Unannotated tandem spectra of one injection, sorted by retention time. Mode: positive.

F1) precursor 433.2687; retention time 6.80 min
133.1021 540
145.1013 550
147.1138 770
149.1431 545
159.0814 459
165.0909 657
175.1146 599
175.1457 737
185.0923 486
185.1306 833
189.1261 652
215.1840 614
255.2095 999
331.2301 946
355.2219 593
373.2373 732
397.3085 470

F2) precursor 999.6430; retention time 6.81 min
163.1443 121
173.1329 168
175.1505 155
184.0742 134
187.1476 408
189.1619 195
191.1415 237
191.1779 180
199.1483 111
201.1640 448
203.1789 353
235.1320 735
235.1701 115
236.1357 171
247.1736 131
391.3009 389
393.3134 140
409.3091 276
417.2710 110
419.2953 250
435.2937 140
437.3045 999
438.3092 250
439.3168 139
453.2945 262
455.3159 333
481.2934 528
482.2950 130

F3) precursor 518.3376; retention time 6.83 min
86.0957 49
95.0876 20
104.1062 151
123.1190 15
124.9998 59
146.9815 401
175.1496 15
184.0724 999
185.0737 51
216.9771 13
239.2367 43
240.1001 66
257.2448 41
258.1031 21
258.2463 15
275.2631 15
313.2729 587
314.2772 151
315.2776 24
323.2616 14
337.2728 27
459.2511 193
460.2476 57
461.2621 20
502.3286 18
515.3699 16
516.3675 15
518.3317 113

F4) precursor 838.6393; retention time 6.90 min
114.0888 258
121.1014 140
123.1169 82
127.0404 99
135.1178 91
137.0593 86
147.1179 161
161.1313 630
162.1340 99
165.0904 92
173.1316 101
187.1469 172
229.1604 81
255.2100 999
256.2094 337
259.2112 144
261.2211 238
273.2196 117
327.2339 80
398.3499 105
405.2554 129
423.2725 96
435.2179 90
455.3150 109
517.3445 118
695.4825 158
820.6052 414
821.6056 257

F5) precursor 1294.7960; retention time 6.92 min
87.0329 153
113.0571 163
141.0605 159
155.0145 147
155.0700 580
161.1339 168
173.0784 251
205.1042 161
243.2097 168
249.1353 258
255.2108 618
256.2164 235
273.2117 165
297.2127 147
331.1404 163
416.3531 999
423.2695 295
645.4150 163
838.6160 404
839.6292 346
924.0790 165

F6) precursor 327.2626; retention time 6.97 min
79.0540 92
81.0685 258
82.0720 112
91.0522 726
93.0691 857
94.0731 145
95.0847 999
96.0883 115
103.0495 91
105.0681 188
106.0743 81
107.0836 682
109.1011 505
110.1050 159
119.0852 267
121.0987 376
123.1155 112
131.0856 69
133.0988 141
135.0435 113
135.1162 300
137.1298 53
147.1168 129
149.1291 100
161.1301 68
189.1634 56
231.2068 55
249.2164 56

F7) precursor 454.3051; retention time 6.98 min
95.0839 19
98.9820 21
109.1000 16
155.0099 41
173.0209 19
216.0629 14
239.2371 31
257.2460 14
282.2787 202
283.2821 36
313.2731 999
314.2763 204
315.2801 19

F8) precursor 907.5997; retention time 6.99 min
155.0102 23
198.0517 29
216.0640 48
217.0662 12
239.2372 13
282.2787 60
283.2872 11
313.2734 999
314.2766 191
315.2783 25
393.2391 114
394.2419 21
436.2805 223
437.2830 47
454.2921 673
455.2939 163
456.2978 18

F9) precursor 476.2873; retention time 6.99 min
109.1011 40
120.9668 111
164.0838 39
165.0900 562
166.0944 31
176.9927 63
190.9613 60
195.0012 271
228.9775 94
239.2444 27
246.9912 36
308.9468 105
313.2737 618
314.2749 145
326.9566 27
335.2556 36
353.2633 59
393.1733 39
415.2248 164
416.2249 29
433.2328 999
434.2376 245
435.2419 47
443.3487 27
449.1965 112
450.1998 26
467.2108 75
468.2202 24

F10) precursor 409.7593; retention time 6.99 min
91.0514 67
98.9743 85
130.0783 80
134.9979 83
135.1178 64
136.9306 160
149.0952 859
153.0106 56
154.9453 69
161.0961 94
172.9292 57
172.9510 195
174.1026 110
175.1134 308
176.1132 57
189.0986 58
189.1260 999
190.9640 599
192.9573 84
203.1494 95
210.9692 195
228.9763 538
229.9753 76
230.9894 80
246.9889 182
325.1732 62
331.2114 63
393.1729 65

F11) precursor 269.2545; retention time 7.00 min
91.0468 69
93.0691 178
95.0847 265
96.0880 59
105.0667 127
107.0828 114
109.0984 177
118.9205 41
121.1014 189
135.1149 110
136.9297 378
149.1390 58
154.9397 240
163.1454 59
172.9500 313
174.9527 59
176.9398 52
184.0732 50
190.9626 999
192.9554 45
194.9543 45
208.9782 70
210.9689 93
216.9708 42
218.9921 74
228.9769 111
246.9911 45

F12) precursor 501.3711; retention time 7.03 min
104.1040 260
124.9992 259
145.0982 116
161.1294 131
182.9720 130
184.0744 367
185.0737 234
187.0762 142
190.9653 120
195.0049 130
202.0188 134
203.0678 286
218.9940 189
225.1700 116
239.0082 169
275.0208 113
275.0968 120
314.2728 114
337.2759 372
338.2690 190
349.1022 119
426.2782 126
471.1828 234
483.3478 119
485.3491 124
498.3336 509
499.2339 127
499.3457 999

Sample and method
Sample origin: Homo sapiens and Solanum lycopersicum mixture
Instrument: maXis
Study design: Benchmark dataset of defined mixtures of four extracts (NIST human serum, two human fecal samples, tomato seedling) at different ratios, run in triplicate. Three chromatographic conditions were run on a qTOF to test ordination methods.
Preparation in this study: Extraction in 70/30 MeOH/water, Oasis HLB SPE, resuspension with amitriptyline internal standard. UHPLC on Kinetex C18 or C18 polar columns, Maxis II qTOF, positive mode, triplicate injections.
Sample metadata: serum percent: 20; material: mixture of human serum (NIST SRM 1950), human fecal extracts and tomato seedling extract; extract: 70/30 methanol/water, SPE Oasis HLB
Data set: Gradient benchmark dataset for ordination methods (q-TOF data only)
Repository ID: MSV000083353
